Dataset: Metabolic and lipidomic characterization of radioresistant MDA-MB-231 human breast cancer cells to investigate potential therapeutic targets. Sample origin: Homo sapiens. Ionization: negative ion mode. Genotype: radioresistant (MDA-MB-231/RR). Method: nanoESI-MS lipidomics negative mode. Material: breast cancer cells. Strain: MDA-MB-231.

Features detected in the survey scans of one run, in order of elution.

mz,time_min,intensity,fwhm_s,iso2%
861.6,1.74,3.3e3,6,-
536.4,1.74,6.8e3,1,-
809.0,1.74,6.6e3,11,-
1066.3,1.74,4.5e3,4,-
599.3,1.74,3.4e3,7,-
1056.7,1.74,2.9e3,1,-
599.0,1.74,2.9e3,6,-
565.7,1.74,7.1e3,7,-
863.6,1.74,5.0e3,9,-
622.3,1.74,3.1e3,2,-
749.7,1.74,3.0e3,2,-
588.1,1.74,5.8e3,6,-
567.1,1.74,5.5e3,2,-
539.2,1.74,5.5e3,7,-
758.2,1.74,5.5e3,6,-
835.6,1.74,5.0e3,11,-
833.9,1.74,4.1e3,5,-
1014.5,1.74,3.3e3,7,-
1086.4,1.74,3.1e3,1,-
634.0,1.74,3.0e3,6,-
583.4,1.74,6.3e3,3,-
761.6,1.74,5.7e3,5,-
579.9,1.74,4.6e3,2,-
746.5,1.74,3.4e3,9,-
510.0,1.74,3.1e3,11,-
658.3,1.74,2.9e3,3,-
611.9,1.75,6.9e3,2,-
887.6,1.75,5.9e3,7,-
810.8,1.75,4.0e3,4,-
628.1,1.75,3.6e3,7,-
820.5,1.75,3.4e3,8,-
762.1,1.75,3.3e3,3,-
637.0,1.75,3.2e3,8,-
1088.8,1.75,2.9e3,7,-
608.6,1.75,6.4e3,2,-
818.4,1.75,6.1e3,5,-
719.3,1.75,4.4e3,3,-
567.5,1.75,4.3e3,4,-
639.7,1.75,3.8e3,8,-
636.1,1.75,2.9e3,3,-
784.8,1.75,5.1e3,6,-
599.9,1.75,4.6e3,7,-
630.8,1.75,4.4e3,4,-
591.2,1.75,4.1e3,8,-
1061.9,1.75,3.1e3,8,-
622.0,1.75,2.9e3,8,-
554.4,1.75,2.8e3,2,-
607.0,1.75,5.7e3,2,-
775.6,1.75,3.5e3,7,-
883.5,1.75,3.1e3,7,-
864.7,1.75,3.1e3,1,-
1030.8,1.75,3.0e3,3,-
817.4,1.75,2.9e3,4,-
609.3,1.75,6.4e3,3,-
616.8,1.75,4.5e3,8,-
864.6,1.75,3.3e3,5,-
789.4,1.76,6.2e3,12,-
556.8,1.76,5.7e3,8,-
538.2,1.76,5.3e3,13,-
762.5,1.76,4.9e3,6,-
550.3,1.76,4.7e3,3,-
597.1,1.76,4.4e3,6,-
597.5,1.76,3.9e3,1,-
811.4,1.76,3.4e3,6,-
774.4,1.76,3.2e3,6,-
865.5,1.76,3.0e3,4,-
595.3,1.76,6.2e3,3,-
614.1,1.76,5.8e3,8,-
1066.3,1.76,5.0e3,9,-
836.3,1.76,3.5e3,5,-
1060.8,1.76,3.3e3,5,-
1038.2,1.76,3.2e3,9,-
625.4,1.76,2.9e3,9,-
578.6,1.76,4.6e3,2,-
540.1,1.76,4.3e3,10,-
556.4,1.76,3.8e3,6,-
614.5,1.76,3.7e3,1,-
844.5,1.76,3.6e3,4,-
1057.9,1.76,2.9e3,4,-
590.2,1.76,5.9e3,9,-
550.0,1.76,5.5e3,9,-
758.3,1.76,5.1e3,2,-
791.5,1.76,2.8e3,3,-
886.6,1.77,6.3e3,3,-
593.5,1.77,5.1e3,3,-
595.7,1.77,4.7e3,1,-
593.1,1.77,4.0e3,3,-
605.8,1.77,3.5e3,3,-
1062.6,1.77,3.5e3,15,-
1030.7,1.77,3.1e3,8,-
720.5,1.77,3.1e3,2,-
1055.9,1.77,3.1e3,6,-
1012.9,1.77,3.0e3,4,-
805.9,1.77,4.6e3,7,-
540.0,1.77,3.3e3,4,-
721.6,1.77,3.2e3,2,-
693.4,1.77,2.9e3,7,-
609.5,1.77,4.7e3,4,-
534.4,1.77,4.1e3,2,-
1060.6,1.77,3.9e3,1,-
624.0,1.77,3.6e3,9,-
638.1,1.77,3.6e3,7,-
1071.7,1.77,2.9e3,1,-
751.5,1.77,2.9e3,3,-
807.1,1.77,5.8e3,1,-
615.5,1.77,4.3e3,1,-
591.1,1.77,4.0e3,8,-
569.1,1.77,3.3e3,12,-
836.4,1.77,3.2e3,7,-
602.1,1.77,3.1e3,1,-
628.4,1.77,2.9e3,9,-
643.0,1.77,2.8e3,9,-
578.3,1.77,7.2e3,4,-
834.3,1.77,3.7e3,9,-
560.3,1.78,5.2e3,4,-
810.2,1.78,4.1e3,11,-
606.1,1.78,3.9e3,6,-
832.8,1.78,3.6e3,4,-
783.5,1.78,3.2e3,3,-
552.2,1.78,4.2e3,6,-
1039.9,1.78,3.3e3,4,-
636.1,1.78,2.9e3,7,-
536.5,1.78,6.4e3,1,-
1040.4,1.78,4.3e3,5,-
558.0,1.78,4.3e3,7,-
809.8,1.78,4.1e3,2,-
577.0,1.78,4.1e3,2,-
624.3,1.78,3.5e3,3,-
552.4,1.78,3.4e3,1,-
558.7,1.78,6.5e3,9,-
617.9,1.78,4.8e3,12,-
1065.8,1.78,4.2e3,12,-
833.6,1.78,4.0e3,3,-
832.3,1.78,3.8e3,6,-
604.9,1.78,3.5e3,13,-
1042.2,1.78,3.2e3,4,-
1058.3,1.78,2.9e3,4,-
886.6,1.79,6.7e3,4,-
861.5,1.79,3.9e3,5,-
1034.2,1.79,3.3e3,2,-
816.4,1.79,2.9e3,13,-
1042.1,1.79,2.9e3,4,-
581.3,1.79,2.9e3,2,-
632.1,1.79,5.4e3,4,-
790.7,1.79,4.7e3,2,-
617.2,1.79,4.5e3,4,-
1064.5,1.79,3.9e3,14,-
620.1,1.79,3.4e3,4,-
790.4,1.79,6.6e3,9,-
567.0,1.79,5.6e3,12,-
576.6,1.79,4.2e3,5,-
750.6,1.79,4.2e3,13,-
757.5,1.79,3.5e3,3,-
844.4,1.79,3.3e3,8,-
1087.0,1.79,3.1e3,17,-
818.4,1.79,5.8e3,5,-
615.6,1.79,5.2e3,2,-
1088.2,1.79,3.6e3,6,-
883.7,1.79,3.5e3,4,-
1069.2,1.79,3.3e3,6,-
837.5,1.79,2.8e3,11,-
775.6,1.80,4.6e3,4,-
1088.0,1.80,4.3e3,12,-
774.5,1.80,3.3e3,6,-
1042.0,1.80,3.2e3,16,-
888.5,1.80,3.0e3,2,-
889.5,1.80,2.9e3,6,-
845.6,1.80,2.9e3,2,-
561.7,1.80,7.2e3,3,-
630.3,1.80,4.1e3,8,-
644.3,1.80,2.8e3,2,-
761.5,1.80,6.4e3,3,-
1014.5,1.80,3.6e3,3,-
745.6,1.80,3.5e3,7,-
820.6,1.80,2.9e3,1,-
722.5,1.80,3.7e3,12,-
640.4,1.80,3.1e3,4,-
716.7,1.80,2.9e3,1,-
534.5,1.80,6.3e3,2,-
789.7,1.80,5.9e3,3,-
1068.3,1.80,4.1e3,12,-
1041.0,1.80,3.9e3,3,-
644.0,1.80,3.1e3,8,-
792.4,1.80,3.1e3,5,-
578.3,1.81,6.4e3,1,-
580.2,1.81,5.9e3,7,-
748.5,1.81,7.2e3,3,-
560.5,1.81,5.4e3,3,-
615.2,1.81,4.6e3,10,-
819.8,1.81,4.1e3,2,-
589.5,1.81,3.2e3,3,-
636.8,1.81,3.1e3,7,-
805.0,1.81,2.9e3,5,-
611.2,1.81,7.2e3,9,-
509.1,1.81,4.3e3,8,-
598.2,1.81,3.9e3,13,-
1058.0,1.81,3.5e3,1,-
776.6,1.81,3.4e3,5,-
626.0,1.81,3.0e3,4,-
760.9,1.81,6.7e3,6,-
600.0,1.81,5.6e3,8,-
511.1,1.81,4.5e3,5,-
806.7,1.81,3.6e3,1,-
1012.6,1.81,3.4e3,4,-
1056.4,1.81,2.9e3,3,-
600.5,1.81,3.6e3,8,-
1043.6,1.81,3.1e3,7,-
721.5,1.81,3.1e3,3,-
1042.6,1.81,3.0e3,8,-
873.6,1.81,2.9e3,2,-
1041.1,1.81,2.9e3,2,-
576.2,1.82,4.6e3,2,-
819.2,1.82,4.2e3,3,-
1038.5,1.82,3.6e3,4,-
605.7,1.82,3.1e3,3,-
1037.4,1.82,2.9e3,4,-
551.2,1.82,4.0e3,11,-
804.5,1.82,3.6e3,15,-
820.4,1.82,3.6e3,5,-
774.7,1.82,3.4e3,3,-
791.3,1.82,3.3e3,10,-
1038.0,1.82,3.1e3,8,-
1061.4,1.82,3.1e3,11,-
634.9,1.82,3.0e3,15,-
659.2,1.82,2.9e3,3,-
1088.2,1.82,2.9e3,6,-
560.8,1.82,6.3e3,4,-
593.3,1.82,5.1e3,2,-
589.9,1.82,4.3e3,1,-
1063.0,1.82,4.0e3,21,-
888.6,1.82,3.4e3,5,-
641.7,1.82,2.9e3,5,-
789.8,1.82,6.0e3,1,-
557.0,1.82,5.3e3,9,-
560.5,1.82,4.6e3,3,-
833.4,1.82,4.2e3,10,-
750.6,1.82,4.1e3,12,-
567.5,1.82,4.0e3,4,-
776.5,1.82,3.9e3,4,-
836.5,1.82,3.8e3,4,-
534.0,1.82,3.4e3,5,-
509.2,1.83,4.2e3,9,-
642.1,1.83,3.6e3,9,-
579.7,1.83,3.4e3,1,-
639.3,1.83,3.1e3,4,-
720.6,1.83,3.0e3,4,-
819.5,1.83,4.7e3,10,-
783.7,1.83,4.5e3,7,-
766.5,1.83,4.0e3,9,-
601.9,1.83,3.7e3,1,-
1012.5,1.83,3.2e3,3,-
644.2,1.83,3.1e3,4,-
556.3,1.83,2.9e3,3,-
534.4,1.83,4.7e3,2,-
1068.0,1.83,3.7e3,3,-
578.2,1.83,6.9e3,1,-
559.3,1.83,6.1e3,3,-
749.6,1.83,4.0e3,8,-
791.3,1.83,3.8e3,6,-
576.7,1.83,3.1e3,8,-
1058.8,1.83,3.1e3,4,-
601.2,1.83,3.0e3,2,-
580.2,1.83,5.1e3,7,-
594.8,1.83,5.0e3,1,-
592.7,1.83,3.4e3,1,-
1039.4,1.83,3.2e3,6,-
637.1,1.83,2.9e3,7,-
539.2,1.84,5.7e3,2,-
558.3,1.84,5.2e3,6,-
758.0,1.84,4.8e3,4,-
766.6,1.84,4.7e3,7,-
613.4,1.84,4.4e3,4,-
834.6,1.84,4.0e3,7,-
1068.7,1.84,3.9e3,9,-
551.7,1.84,2.9e3,1,-
607.3,1.84,6.1e3,12,-
761.6,1.84,5.4e3,2,-
630.2,1.84,4.7e3,9,-
812.3,1.84,3.0e3,7,-
622.0,1.84,2.9e3,8,-
638.0,1.84,2.8e3,11,-
593.4,1.84,5.2e3,5,-
538.1,1.84,4.8e3,10,-
810.8,1.84,3.4e3,4,-
510.0,1.84,2.9e3,8,-
612.4,1.84,7.1e3,5,-
592.1,1.84,6.3e3,8,-
567.2,1.84,5.8e3,7,-
589.8,1.84,3.5e3,1,-
1087.5,1.84,3.2e3,3,-
864.7,1.84,3.1e3,2,-
629.3,1.84,3.0e3,3,-
638.4,1.84,2.9e3,7,-
886.6,1.84,5.7e3,2,-
508.8,1.84,4.0e3,6,-
630.0,1.84,3.3e3,4,-
775.5,1.84,3.2e3,5,-
1070.6,1.84,3.1e3,4,-
746.6,1.84,3.0e3,7,-
622.9,1.84,2.9e3,7,-
588.3,1.85,4.2e3,1,-
589.1,1.85,3.9e3,8,-
633.9,1.85,3.5e3,20,-
832.5,1.85,3.4e3,12,-
581.7,1.85,3.4e3,5,-
1034.4,1.85,3.0e3,1,-
744.6,1.85,2.9e3,4,-
580.2,1.85,5.5e3,3,-
640.1,1.85,4.3e3,6,-
886.9,1.85,4.2e3,1,-
1065.0,1.85,4.1e3,3,-
844.5,1.85,3.9e3,3,-
832.2,1.85,3.4e3,10,-
861.5,1.85,3.4e3,7,-
605.7,1.85,3.0e3,3,-
510.2,1.85,3.0e3,7,-
808.6,1.85,6.1e3,10,-
581.5,1.85,3.8e3,4,-
863.8,1.85,3.7e3,4,-
833.2,1.85,3.6e3,6,-
1086.2,1.85,3.4e3,4,-
633.9,1.85,3.3e3,4,-
1069.5,1.85,3.2e3,6,-
1036.3,1.85,3.0e3,5,-
816.6,1.85,3.0e3,2,-
1085.5,1.85,2.8e3,4,-
748.6,1.85,6.1e3,4,-
595.4,1.85,5.2e3,1,-
775.7,1.85,3.9e3,2,-
538.1,1.85,5.5e3,8,-
598.1,1.85,4.5e3,6,-
1065.6,1.85,4.0e3,5,-
820.4,1.85,3.5e3,5,-
549.0,1.85,3.3e3,5,-
1089.1,1.85,3.3e3,4,-
1014.6,1.85,3.2e3,9,-
623.1,1.85,2.9e3,7,-
864.5,1.85,2.8e3,5,-
539.0,1.86,6.2e3,13,-
599.4,1.86,3.6e3,5,-
836.1,1.86,3.2e3,1,-
744.6,1.86,3.1e3,5,-
550.1,1.86,5.5e3,6,-
887.5,1.86,5.2e3,9,-
534.5,1.86,4.7e3,1,-
774.4,1.86,4.3e3,7,-
639.2,1.86,3.0e3,1,-
557.2,1.86,3.9e3,3,-
641.4,1.86,3.3e3,2,-
553.2,1.86,3.2e3,11,-
1040.6,1.86,4.4e3,17,-
591.3,1.86,4.3e3,3,-
615.1,1.86,4.1e3,3,-
783.4,1.86,3.9e3,6,-
552.2,1.86,3.9e3,3,-
580.4,1.86,3.7e3,1,-
1038.6,1.86,3.3e3,2,-
595.6,1.87,4.2e3,2,-
721.5,1.87,3.9e3,6,-
613.7,1.87,3.8e3,2,-
1087.1,1.87,3.0e3,10,-
865.6,1.87,2.8e3,1,-
559.5,1.87,6.7e3,2,-
607.9,1.87,6.4e3,9,-
633.1,1.87,5.5e3,17,-
789.9,1.87,4.8e3,4,-
1066.7,1.87,4.0e3,21,-
1014.5,1.87,3.5e3,5,-
1046.7,1.87,3.5e3,1,-
623.5,1.87,3.2e3,4,-
865.5,1.87,3.1e3,8,-
568.1,1.87,6.7e3,5,-
789.5,1.87,6.6e3,2,-
567.0,1.87,5.6e3,6,-
1086.4,1.87,3.4e3,4,-
576.5,1.87,3.2e3,2,-
592.9,1.87,3.0e3,1,-
556.2,1.87,2.9e3,7,-
639.0,1.87,2.9e3,3,-
764.6,1.87,2.9e3,4,-
719.5,1.87,5.2e3,4,-
863.6,1.87,5.0e3,7,-
618.1,1.87,3.8e3,8,-
1063.5,1.87,3.6e3,5,-
1069.1,1.87,3.2e3,3,-
540.3,1.87,3.1e3,4,-
561.4,1.87,7.1e3,4,-
594.8,1.87,3.9e3,2,-
1084.5,1.87,3.1e3,3,-
1041.5,1.87,3.1e3,1,-
748.6,1.88,5.2e3,4,-
635.4,1.88,3.7e3,7,-
716.6,1.88,3.4e3,6,-
1039.7,1.88,3.3e3,18,-
597.6,1.88,3.1e3,1,-
626.0,1.88,3.3e3,3,-
587.5,1.88,6.8e3,2,-
610.7,1.88,6.7e3,4,-
818.4,1.88,6.4e3,5,-
613.9,1.88,6.2e3,4,-
